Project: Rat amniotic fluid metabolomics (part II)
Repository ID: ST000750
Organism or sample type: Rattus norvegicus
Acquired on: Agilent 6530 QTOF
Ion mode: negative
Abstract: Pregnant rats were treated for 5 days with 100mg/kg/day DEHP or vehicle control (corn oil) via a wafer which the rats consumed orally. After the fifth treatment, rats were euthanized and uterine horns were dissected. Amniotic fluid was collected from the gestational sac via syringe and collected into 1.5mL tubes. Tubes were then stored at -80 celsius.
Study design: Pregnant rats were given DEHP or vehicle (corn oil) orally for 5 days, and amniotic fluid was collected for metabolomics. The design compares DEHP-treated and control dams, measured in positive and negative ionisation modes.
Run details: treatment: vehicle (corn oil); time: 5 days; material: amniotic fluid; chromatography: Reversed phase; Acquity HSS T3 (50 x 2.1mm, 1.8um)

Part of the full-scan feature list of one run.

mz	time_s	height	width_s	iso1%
276.832	34	2.3e4	4	-
218.874	34	1.3e4	5	-
220.871	34	1.3e4	5	-
580.647	34	5.7e3	3	-
522.689	34	4.4e3	3	-
582.643	34	3.8e3	3	-
154.062	35	1.4e4	4	-
336.788	35	9.0e3	4	-
338.785	35	5.8e3	3	-
454.702	35	4.3e3	3	-
570.619	35	4.1e3	3	-
394.747	35	4.0e3	4	-
520.692	35	3.9e3	3	-
222.049	35	3.8e3	3	-
173.104	36	6.7e3	3	-
334.791	36	5.8e3	4	-
179.056	36	2.1e5	6	7
225.061	36	8.8e4	3	-
118.051	36	6.8e4	4	-
92.928	36	5.2e4	10	-
145.062	36	4.5e4	4	-
89.025	36	3.6e4	4	-
94.925	36	3.2e4	10	-
161.045	36	1.9e4	3	-
124.007	36	9.5e3	6	-
143.035	36	8.7e3	4	-
59.015	36	7.5e3	4	-
284.098	36	6.6e3	4	-
101.025	36	6.1e3	3	-
96.922	36	5.5e3	9	-
104.036	36	4.0e3	3	-
215.034	38	1.8e6	4	7
195.051	38	5.3e4	4	-
268.801	38	4.9e4	7	-
270.798	38	3.0e4	7	-
266.804	38	3.0e4	7	-
326.760	38	2.0e4	7	-
275.054	38	2.0e4	5	-
165.040	38	1.8e4	4	-
328.756	38	1.6e4	7	-
